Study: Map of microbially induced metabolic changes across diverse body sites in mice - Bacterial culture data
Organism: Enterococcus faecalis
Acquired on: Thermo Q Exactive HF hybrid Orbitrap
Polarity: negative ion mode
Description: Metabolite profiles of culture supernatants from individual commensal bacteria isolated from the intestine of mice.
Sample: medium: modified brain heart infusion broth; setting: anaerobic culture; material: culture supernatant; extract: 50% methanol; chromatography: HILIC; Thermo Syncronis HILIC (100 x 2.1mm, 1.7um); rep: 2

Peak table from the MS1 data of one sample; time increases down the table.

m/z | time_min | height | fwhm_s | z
309.105 | 2.37 | 1.1e4 | 29 | -
100.952 | 2.39 | 1.7e4 | 18 | -
89.249 | 2.40 | 1.6e4 | 3 | -
88.800 | 2.40 | 1.6e4 | 9 | -
89.017 | 2.41 | 3.1e4 | 5 | -
89.018 | 2.43 | 3.9e4 | 9 | -
89.018 | 2.45 | 3.5e4 | 7 | -
88.800 | 2.46 | 1.9e4 | 4 | -
89.249 | 2.46 | 1.8e4 | 3 | -
343.149 | 2.47 | 8.6e4 | 16 | 1
116.928 | 2.47 | 8.0e4 | 9 | -
89.008 | 2.48 | 1.1e5 | 7 | -
89.009 | 2.50 | 6.6e4 | 3 | -
90.029 | 2.50 | 2.9e4 | 4 | -
100.925 | 2.51 | 2.0e4 | 7 | -
89.040 | 2.52 | 7.7e4 | 3 | -
89.017 | 2.52 | 4.0e4 | 5 | -
88.800 | 2.53 | 1.6e4 | 6 | -
89.249 | 2.53 | 1.4e4 | 5 | -
203.111 | 2.54 | 4.9e4 | 14 | -
100.952 | 2.54 | 2.0e4 | 12 | -
411.879 | 2.54 | 1.3e4 | 9 | -
100.926 | 2.54 | 1.3e4 | 3 | -
207.084 | 2.54 | 1.1e4 | 11 | -
113.926 | 2.56 | 5.9e4 | 8 | -
89.017 | 2.56 | 3.7e4 | 3 | -
89.018 | 2.56 | 3.6e4 | 5 | -
88.800 | 2.57 | 1.2e4 | 4 | -
206.081 | 2.58 | 9.3e4 | 12 | -
116.928 | 2.58 | 7.8e4 | 5 | -
287.123 | 2.58 | 2.8e4 | 17 | 1
89.018 | 2.60 | 4.0e4 | 3 | -
100.914 | 2.61 | 1.8e4 | 12 | -
89.018 | 2.62 | 3.8e4 | 3 | -
90.028 | 2.62 | 3.0e4 | 5 | -
91.003 | 2.63 | 9.7e4 | 9 | -
88.040 | 2.63 | 6.3e4 | 6 | 1
89.030 | 2.63 | 5.0e4 | 12 | -
89.019 | 2.63 | 4.8e4 | 6 | -
292.102 | 2.63 | 1.4e4 | 30 | -
325.112 | 2.64 | 1.3e4 | 17 | -
317.134 | 2.64 | 1.2e4 | 17 | -
69.009 | 2.64 | 1.2e4 | 8 | -
192.066 | 2.65 | 9.5e4 | 18 | -
89.019 | 2.65 | 3.0e4 | 6 | -
191.057 | 2.65 | 1.5e4 | 11 | -
89.008 | 2.67 | 3.9e4 | 3 | -
89.017 | 2.68 | 3.0e4 | 5 | -
229.118 | 2.69 | 1.3e4 | 19 | -
85.012 | 2.70 | 1.1e4 | 39 | -
89.031 | 2.71 | 4.2e4 | 18 | -
89.019 | 2.71 | 3.5e4 | 5 | -
228.106 | 2.71 | 3.4e4 | 20 | -
100.914 | 2.71 | 1.8e4 | 17 | -
89.017 | 2.72 | 2.9e4 | 5 | -
88.800 | 2.72 | 1.3e4 | 15 | -
89.249 | 2.72 | 1.2e4 | 9 | -
203.049 | 2.73 | 1.1e4 | 19 | -
112.040 | 2.76 | 5.5e4 | 12 | -
89.031 | 2.76 | 3.7e4 | 8 | -
100.952 | 2.76 | 1.5e4 | 6 | -
89.019 | 2.77 | 3.4e4 | 7 | -
89.019 | 2.77 | 2.4e4 | 7 | -
91.003 | 2.78 | 9.0e4 | 3 | -
83.025 | 2.78 | 8.6e4 | 37 | -
89.017 | 2.78 | 3.1e4 | 5 | -
57.975 | 2.78 | 1.7e4 | 30 | -
105.960 | 2.81 | 9.9e4 | 75 | -
91.003 | 2.81 | 9.4e4 | 7 | -
116.928 | 2.82 | 8.0e4 | 7 | -
137.024 | 2.82 | 1.3e4 | 34 | -
89.040 | 2.83 | 9.8e4 | 4 | -
89.040 | 2.83 | 8.2e4 | 3 | -
89.029 | 2.83 | 3.9e4 | 10 | -
89.019 | 2.83 | 3.6e4 | 9 | -
155.873 | 2.83 | 2.4e4 | 28 | -
335.108 | 2.83 | 1.1e4 | 18 | -
136.862 | 2.85 | 1.3e4 | 30 | -
197.056 | 2.86 | 9.2e4 | 17 | -
89.040 | 2.86 | 5.2e4 | 5 | -
89.031 | 2.86 | 3.2e4 | 5 | -
216.087 | 2.86 | 2.9e4 | 11 | -
89.019 | 2.87 | 3.1e4 | 3 | -
161.045 | 2.87 | 2.5e4 | 16 | -
176.038 | 2.90 | 7.5e4 | 14 | 1
89.019 | 2.90 | 2.8e4 | 4 | -
198.022 | 2.90 | 1.8e4 | 10 | -
116.928 | 2.91 | 8.2e4 | 5 | -
89.017 | 2.91 | 2.9e4 | 4 | -
244.027 | 2.91 | 2.0e4 | 12 | -
90.028 | 2.92 | 2.7e4 | 9 | -
313.048 | 2.92 | 1.5e4 | 12 | -
88.800 | 2.92 | 1.1e4 | 4 | -
89.249 | 2.92 | 1.1e4 | 5 | -
91.003 | 2.94 | 9.8e4 | 9 | -
229.036 | 2.94 | 1.4e4 | 15 | -
247.808 | 2.94 | 1.2e4 | 24 | -
157.871 | 2.95 | 1.2e4 | 9 | -
89.040 | 2.96 | 1.0e5 | 3 | -
116.035 | 2.96 | 4.0e4 | 18 | -
100.914 | 2.96 | 1.7e4 | 5 | -
83.025 | 2.97 | 8.6e4 | 6 | -
116.928 | 2.98 | 9.5e4 | 4 | -
89.018 | 2.98 | 3.1e4 | 7 | -
89.031 | 2.98 | 3.1e4 | 6 | -
89.020 | 2.98 | 2.8e4 | 5 | -
186.954 | 2.98 | 2.7e4 | 19 | -
89.019 | 2.98 | 2.6e4 | 3 | -
89.029 | 2.99 | 4.4e4 | 5 | -
188.055 | 3.00 | 7.2e4 | 14 | -
89.009 | 3.00 | 2.8e4 | 3 | -
100.925 | 3.00 | 1.5e4 | 3 | -
89.018 | 3.05 | 3.0e4 | 10 | -
334.106 | 3.06 | 1.1e4 | 24 | -
89.031 | 3.07 | 3.2e4 | 3 | -
231.043 | 3.07 | 1.3e4 | 16 | -
89.017 | 3.10 | 2.4e4 | 3 | -
89.008 | 3.11 | 5.1e4 | 3 | -
89.017 | 3.11 | 3.3e4 | 8 | -
116.928 | 3.12 | 9.6e4 | 10 | -
89.029 | 3.13 | 3.3e4 | 10 | -
89.018 | 3.13 | 3.1e4 | 8 | -
100.926 | 3.13 | 2.1e4 | 13 | -
83.025 | 3.15 | 9.4e4 | 5 | -
106.041 | 3.16 | 1.3e4 | 25 | -
166.053 | 3.18 | 3.9e4 | 8 | -
89.018 | 3.18 | 3.5e4 | 5 | -
412.052 | 3.18 | 1.6e4 | 3 | -
410.051 | 3.18 | 1.1e4 | 5 | -
409.052 | 3.18 | 1.1e4 | 5 | -
89.029 | 3.19 | 4.4e4 | 10 | -
138.019 | 3.19 | 2.8e4 | 7 | -
160.061 | 3.19 | 1.7e4 | 16 | -
88.800 | 3.19 | 1.7e4 | 8 | -
89.018 | 3.20 | 4.5e4 | 3 | -
334.100 | 3.21 | 2.8e4 | 6 | -
147.029 | 3.21 | 1.2e4 | 6 | -
312.119 | 3.22 | 4.5e4 | 6 | 1
339.115 | 3.22 | 3.3e4 | 8 | 1
85.065 | 3.22 | 1.7e4 | 6 | -
183.113 | 3.22 | 1.3e4 | 5 | -
144.990 | 3.22 | 1.2e4 | 4 | -
69.009 | 3.22 | 1.2e4 | 5 | -
152.032 | 3.22 | 1.2e4 | 11 | -
88.803 | 3.22 | 1.1e4 | 22 | -
154.959 | 3.22 | 1.1e4 | 42 | -
87.008 | 3.23 | 9.9e4 | 43 | -
217.011 | 3.23 | 8.6e4 | 25 | -
132.074 | 3.23 | 7.6e4 | 14 | 1
124.001 | 3.23 | 4.4e4 | 6 | -
169.025 | 3.23 | 4.2e4 | 6 | -
149.027 | 3.23 | 3.4e4 | 8 | -
234.975 | 3.23 | 2.2e4 | 3 | -
190.949 | 3.23 | 2.2e4 | 3 | -
295.090 | 3.23 | 2.0e4 | 6 | -
89.249 | 3.23 | 1.6e4 | 6 | -
191.006 | 3.23 | 1.5e4 | 6 | -
187.021 | 3.23 | 1.5e4 | 25 | -
181.939 | 3.23 | 1.5e4 | 15 | -
269.024 | 3.23 | 1.4e4 | 16 | -
199.058 | 3.23 | 1.4e4 | 3 | -
244.849 | 3.23 | 1.4e4 | 18 | -
143.034 | 3.23 | 1.3e4 | 5 | -
109.040 | 3.23 | 1.1e4 | 4 | -
166.058 | 3.23 | 1.1e4 | 9 | -
84.990 | 3.24 | 3.6e4 | 4 | -
111.019 | 3.24 | 3.6e4 | 4 | -
184.933 | 3.24 | 3.5e4 | 8 | -
100.926 | 3.24 | 3.1e4 | 4 | -
172.985 | 3.24 | 2.6e4 | 30 | -
280.079 | 3.24 | 2.0e4 | 7 | -
136.051 | 3.24 | 2.0e4 | 4 | -
243.084 | 3.24 | 1.6e4 | 10 | -
246.846 | 3.24 | 1.4e4 | 28 | -
191.019 | 3.24 | 1.3e4 | 10 | -
139.944 | 3.25 | 6.4e4 | 18 | -
110.035 | 3.25 | 4.6e4 | 6 | -
135.894 | 3.25 | 4.0e4 | 46 | -
309.108 | 3.25 | 1.4e4 | 4 | -
218.102 | 3.26 | 3.0e4 | 15 | -
400.887 | 3.26 | 2.7e4 | 10 | -
295.735 | 3.26 | 2.0e4 | 19 | -
251.920 | 3.26 | 1.5e4 | 20 | -
142.050 | 3.26 | 1.5e4 | 24 | -
137.891 | 3.26 | 1.5e4 | 7 | -
115.897 | 3.26 | 1.4e4 | 7 | -
356.861 | 3.27 | 6.7e4 | 8 | 1
214.107 | 3.27 | 6.6e4 | 7 | 1
201.858 | 3.27 | 5.7e4 | 11 | -
186.954 | 3.27 | 4.6e4 | 6 | -
241.118 | 3.27 | 4.3e4 | 17 | -
244.847 | 3.27 | 4.3e4 | 11 | -
236.816 | 3.27 | 3.3e4 | 8 | -
297.732 | 3.27 | 3.3e4 | 9 | -
194.905 | 3.27 | 3.2e4 | 21 | -
152.961 | 3.27 | 2.5e4 | 82 | -
235.819 | 3.27 | 2.4e4 | 8 | -
198.863 | 3.27 | 2.4e4 | 10 | -
377.107 | 3.27 | 2.1e4 | 7 | -
288.873 | 3.27 | 2.1e4 | 4 | -
349.789 | 3.27 | 2.1e4 | 12 | -
244.075 | 3.27 | 2.0e4 | 23 | -
128.928 | 3.27 | 1.8e4 | 8 | -
333.081 | 3.27 | 1.7e4 | 8 | -
83.930 | 3.27 | 1.6e4 | 10 | -
170.938 | 3.27 | 1.6e4 | 6 | -
202.856 | 3.27 | 1.4e4 | 8 | -
299.729 | 3.27 | 1.3e4 | 9 | -
199.850 | 3.27 | 1.2e4 | 15 | -
142.928 | 3.28 | 9.6e4 | 26 | -
68.014 | 3.28 | 9.0e4 | 14 | -
89.030 | 3.28 | 4.6e4 | 3 | -
256.936 | 3.28 | 4.4e4 | 23 | -
213.888 | 3.28 | 2.3e4 | 34 | -
89.249 | 3.28 | 1.3e4 | 4 | -
184.061 | 3.28 | 1.1e4 | 10 | -
312.835 | 3.29 | 3.9e4 | 17 | 1
182.988 | 3.29 | 1.5e4 | 5 | -
115.943 | 3.29 | 1.3e4 | 8 | -
117.019 | 3.30 | 8.0e4 | 10 | -
89.017 | 3.30 | 3.9e4 | 3 | -
89.018 | 3.31 | 4.1e4 | 4 | -
343.892 | 3.31 | 2.4e4 | 14 | 1
310.103 | 3.31 | 2.4e4 | 11 | -
250.107 | 3.31 | 1.5e4 | 7 | -
89.017 | 3.32 | 4.0e4 | 3 | -
230.102 | 3.32 | 2.6e4 | 9 | -
146.927 | 3.32 | 2.0e4 | 25 | -
263.102 | 3.32 | 1.6e4 | 10 | -
89.018 | 3.34 | 4.5e4 | 8 | -
90.029 | 3.34 | 3.1e4 | 6 | -
226.084 | 3.34 | 1.1e4 | 5 | -
491.249 | 3.34 | 1.1e4 | 13 | -
144.891 | 3.34 | 1.1e4 | 6 | -
204.050 | 3.35 | 5.0e4 | 7 | -
100.914 | 3.35 | 3.8e4 | 6 | -
337.100 | 3.35 | 2.5e4 | 11 | -
261.063 | 3.35 | 2.4e4 | 10 | -
351.786 | 3.35 | 2.0e4 | 13 | -
451.181 | 3.35 | 1.9e4 | 3 | -
318.069 | 3.35 | 1.3e4 | 8 | -
115.897 | 3.35 | 1.3e4 | 12 | -
89.017 | 3.36 | 4.4e4 | 5 | -
100.926 | 3.36 | 2.3e4 | 3 | -
309.108 | 3.36 | 2.1e4 | 9 | -
293.074 | 3.36 | 1.4e4 | 10 | -
89.008 | 3.37 | 7.9e4 | 3 | -
323.084 | 3.37 | 3.1e4 | 8 | -
243.043 | 3.37 | 2.2e4 | 5 | -
229.118 | 3.37 | 1.5e4 | 10 | -
316.121 | 3.37 | 1.4e4 | 10 | -
437.166 | 3.37 | 1.2e4 | 9 | -
182.045 | 3.37 | 1.2e4 | 6 | -
167.082 | 3.37 | 1.1e4 | 8 | -
89.028 | 3.38 | 3.3e4 | 12 | -
353.134 | 3.38 | 2.3e4 | 14 | -
411.879 | 3.38 | 1.7e4 | 22 | -
325.139 | 3.38 | 1.4e4 | 10 | -
89.018 | 3.39 | 4.0e4 | 9 | -
115.943 | 3.40 | 1.4e4 | 11 | -
296.087 | 3.40 | 1.4e4 | 7 | -
279.058 | 3.40 | 1.3e4 | 9 | -
118.926 | 3.40 | 1.1e4 | 6 | -
430.199 | 3.40 | 1.1e4 | 10 | -
100.952 | 3.41 | 4.0e4 | 9 | -
89.017 | 3.41 | 3.0e4 | 3 | -
215.885 | 3.41 | 1.5e4 | 36 | -
89.031 | 3.42 | 3.6e4 | 12 | -
231.966 | 3.42 | 2.0e4 | 28 | -
180.878 | 3.42 | 1.1e4 | 2 | -
250.071 | 3.43 | 3.2e4 | 8 | 1
144.066 | 3.43 | 1.5e4 | 55 | -
89.030 | 3.44 | 4.2e4 | 12 | -
100.952 | 3.44 | 2.4e4 | 3 | -
93.009 | 3.44 | 1.3e4 | 3 | -
115.897 | 3.44 | 1.2e4 | 15 | -
298.941 | 3.45 | 1.1e5 | 19 | 1
89.019 | 3.45 | 3.9e4 | 5 | -
121.981 | 3.45 | 2.8e4 | 6 | -
109.999 | 3.45 | 2.3e4 | 8 | -
273.108 | 3.45 | 1.4e4 | 10 | -
330.137 | 3.45 | 1.3e4 | 12 | -
180.878 | 3.45 | 1.2e4 | 3 | -
89.031 | 3.46 | 3.1e4 | 6 | -
325.100 | 3.46 | 1.5e4 | 7 | -
455.905 | 3.46 | 1.1e4 | 19 | -
243.097 | 3.47 | 7.6e4 | 8 | 1
212.055 | 3.47 | 4.1e4 | 7 | -
89.017 | 3.47 | 3.1e4 | 6 | -
107.956 | 3.47 | 2.1e4 | 6 | -
329.134 | 3.49 | 7.0e4 | 12 | -
157.025 | 3.49 | 2.9e4 | 6 | -
287.123 | 3.49 | 1.6e4 | 12 | -
318.736 | 3.50 | 6.1e4 | 8 | -
224.802 | 3.50 | 4.2e4 | 11 | -
158.045 | 3.50 | 2.4e4 | 6 | -
249.807 | 3.50 | 2.4e4 | 6 | -
289.742 | 3.50 | 1.8e4 | 8 | -
351.079 | 3.50 | 1.2e4 | 6 | -
89.017 | 3.51 | 3.5e4 | 6 | -
115.943 | 3.51 | 1.1e4 | 10 | -
226.829 | 3.52 | 6.8e4 | 8 | -
266.063 | 3.52 | 4.3e4 | 6 | -
226.801 | 3.52 | 1.9e4 | 12 | -
249.807 | 3.53 | 2.5e4 | 5 | -
287.745 | 3.53 | 1.6e4 | 12 | -
88.800 | 3.53 | 1.5e4 | 14 | -
276.111 | 3.53 | 1.3e4 | 6 | -
89.249 | 3.53 | 1.2e4 | 14 | -
344.006 | 3.53 | 1.2e4 | 6 | -
240.134 | 3.54 | 4.3e4 | 12 | 1
189.033 | 3.54 | 2.9e4 | 9 | -
100.952 | 3.54 | 2.4e4 | 5 | -
330.165 | 3.54 | 1.8e4 | 13 | -
144.045 | 3.54 | 1.6e4 | 8 | -
323.005 | 3.54 | 1.3e4 | 16 | -
438.165 | 3.54 | 1.2e4 | 6 | -
100.926 | 3.55 | 3.3e4 | 4 | -
160.061 | 3.56 | 1.0e5 | 7 | 1
96.960 | 3.56 | 5.7e4 | 7 | -
220.813 | 3.56 | 3.6e4 | 10 | -
89.029 | 3.56 | 3.5e4 | 10 | -
59.996 | 3.56 | 2.7e4 | 5 | -
98.949 | 3.56 | 2.2e4 | 10 | -
286.014 | 3.57 | 2.4e4 | 43 | -
346.103 | 3.57 | 1.5e4 | 8 | -
274.118 | 3.57 | 1.3e4 | 10 | -
88.800 | 3.57 | 1.1e4 | 16 | -
124.954 | 3.58 | 3.2e4 | 8 | -
129.019 | 3.59 | 8.0e4 | 7 | -
113.024 | 3.60 | 4.9e4 | 30 | -
89.017 | 3.60 | 3.4e4 | 3 | -
174.022 | 3.60 | 3.2e4 | 35 | -
267.071 | 3.60 | 2.0e4 | 8 | -
362.134 | 3.60 | 1.5e4 | 12 | -
243.080 | 3.60 | 1.5e4 | 8 | -
173.045 | 3.60 | 1.4e4 | 10 | -
89.017 | 3.62 | 2.4e4 | 3 | -
265.074 | 3.62 | 1.9e4 | 24 | -
203.049 | 3.62 | 1.5e4 | 9 | -
223.045 | 3.62 | 1.3e4 | 7 | -
271.091 | 3.62 | 1.3e4 | 19 | -
71.014 | 3.64 | 6.8e4 | 24 | -
174.076 | 3.64 | 3.1e4 | 10 | -
89.018 | 3.64 | 2.8e4 | 4 | -
93.009 | 3.64 | 2.7e4 | 5 | -
85.012 | 3.64 | 1.5e4 | 34 | -
137.891 | 3.64 | 1.3e4 | 22 | -
136.892 | 3.64 | 1.1e4 | 17 | -
155.951 | 3.65 | 8.4e4 | 41 | -
206.048 | 3.65 | 6.3e4 | 34 | -
102.019 | 3.65 | 5.7e4 | 12 | -
89.039 | 3.65 | 5.0e4 | 3 | -
217.029 | 3.65 | 4.6e4 | 28 | -
263.123 | 3.65 | 3.6e4 | 7 | -
311.085 | 3.66 | 5.6e4 | 9 | -
379.134 | 3.66 | 5.3e4 | 8 | 1
144.959 | 3.66 | 4.1e4 | 5 | -
174.040 | 3.66 | 3.4e4 | 8 | -
258.108 | 3.66 | 3.1e4 | 5 | -
284.087 | 3.66 | 2.3e4 | 8 | -
272.103 | 3.66 | 2.2e4 | 11 | -
289.103 | 3.66 | 2.1e4 | 8 | -
306.069 | 3.66 | 2.1e4 | 8 | -
318.108 | 3.66 | 1.9e4 | 9 | -
415.043 | 3.66 | 1.7e4 | 7 | -
285.105 | 3.66 | 1.4e4 | 9 | -
343.022 | 3.66 | 1.2e4 | 9 | -
241.972 | 3.67 | 8.4e4 | 42 | -
399.150 | 3.67 | 3.2e4 | 5 | -
267.058 | 3.67 | 3.2e4 | 8 | -
89.019 | 3.67 | 3.1e4 | 12 | -
90.028 | 3.67 | 2.0e4 | 6 | -
155.082 | 3.67 | 1.9e4 | 8 | -
132.900 | 3.67 | 1.8e4 | 34 | -
221.053 | 3.67 | 1.7e4 | 8 | -
257.030 | 3.67 | 1.6e4 | 8 | -
422.116 | 3.67 | 1.4e4 | 9 | -
373.171 | 3.67 | 1.4e4 | 5 | -
227.936 | 3.67 | 1.2e4 | 20 | -
298.996 | 3.67 | 1.2e4 | 8 | -
353.155 | 3.67 | 1.2e4 | 7 | -
395.999 | 3.67 | 1.1e4 | 10 | -
107.025 | 3.68 | 3.4e4 | 5 | -
89.019 | 3.68 | 2.9e4 | 4 | -
199.977 | 3.68 | 2.1e4 | 36 | -
200.069 | 3.68 | 1.7e4 | 7 | -
138.055 | 3.68 | 1.1e4 | 8 | -
94.004 | 3.69 | 8.2e4 | 13 | -
89.008 | 3.69 | 6.4e4 | 4 | -
89.017 | 3.69 | 2.4e4 | 9 | -
416.154 | 3.70 | 1.3e4 | 7 | -
199.123 | 3.70 | 1.2e4 | 8 | -
89.009 | 3.71 | 1.0e5 | 2 | -
89.009 | 3.71 | 3.2e4 | 5 | -
250.950 | 3.71 | 3.1e4 | 10 | -
89.030 | 3.71 | 2.6e4 | 15 | -
152.022 | 3.71 | 2.1e4 | 12 | -
231.043 | 3.71 | 1.6e4 | 6 | -
220.813 | 3.72 | 9.7e4 | 7 | -
